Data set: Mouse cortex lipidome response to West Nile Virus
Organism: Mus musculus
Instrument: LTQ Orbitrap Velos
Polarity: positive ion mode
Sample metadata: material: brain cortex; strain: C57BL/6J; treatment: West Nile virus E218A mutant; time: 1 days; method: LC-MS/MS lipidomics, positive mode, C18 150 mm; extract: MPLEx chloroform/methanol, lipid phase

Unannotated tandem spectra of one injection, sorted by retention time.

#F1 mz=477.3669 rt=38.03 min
mz: 192.8899 294.1412 341.3212 432.2709 433.3975 435.3156 436.3772 445.0506 459.3505 460.3209
Relative intensity: 15 15 15 28 23 22 15 21 100 33

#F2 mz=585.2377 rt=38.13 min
mz: 211.1155 340.0330 566.8253 568.1216
Relative intensity: 22 15 4 100

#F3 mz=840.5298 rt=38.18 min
mz: 341.1836 498.2617 606.4681 655.5886 663.7318 681.5544 699.6324 779.5880 804.6061 822.6046
Relative intensity: 13 5 13 6 6 11 37 7 10 100

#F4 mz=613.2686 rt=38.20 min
mz: 327.8894 369.1635 515.5105 527.2685 554.8797 556.3950 557.4422 569.4634 594.7359
Relative intensity: 24 35 100 33 19 26 29 29 30

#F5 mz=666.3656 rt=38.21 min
mz: 117.0101 223.0520 271.2049 279.1140 335.1762 433.1544 453.1208 509.1841 565.2458 621.3090
Relative intensity: 2 3 4 8 8 4 7 38 17 100

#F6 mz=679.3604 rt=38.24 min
mz: 341.3354 405.1629 495.3665 507.4366 581.5554 588.9562 594.0291 605.2982 618.5392 661.3344
Relative intensity: 55 59 55 67 87 81 57 52 100 81

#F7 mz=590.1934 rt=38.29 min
mz: 103.9067 133.0855 194.1145 224.2395 334.2356 439.4957 461.5553 531.4653 580.6990 590.1938
Relative intensity: 3 7 5 3 6 3 4 3 3 100

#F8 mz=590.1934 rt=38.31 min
mz: 305.2874 383.3914 385.2871 457.4079 504.5836 527.3148 545.5140 571.4859 572.3517 573.4895
Relative intensity: 11 11 10 10 13 15 15 50 65 100

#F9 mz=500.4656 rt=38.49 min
mz: 247.2483 342.2946 391.0439 413.0192 415.1737 418.2175 444.3980 455.3276 456.4527 482.3310
Relative intensity: 17 12 18 17 13 18 38 100 14 50

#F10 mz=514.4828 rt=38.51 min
mz: 367.3938 451.4422 469.3665 496.3035 497.2532
Relative intensity: 3 53 100 8 4

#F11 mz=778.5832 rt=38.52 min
mz: 184.0729 185.0768 186.0766 300.1350 313.2720 479.3715 517.3868 619.4678 637.4794 760.4917
Relative intensity: 100 9 4 28 4 7 7 3 6 3

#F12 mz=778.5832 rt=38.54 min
mz: 184.0369 300.0640 341.3116 479.4660 494.2398 517.4524 637.5279 680.5942 718.4684 760.5607
Relative intensity: 9 15 4 8 3 7 30 5 4 100
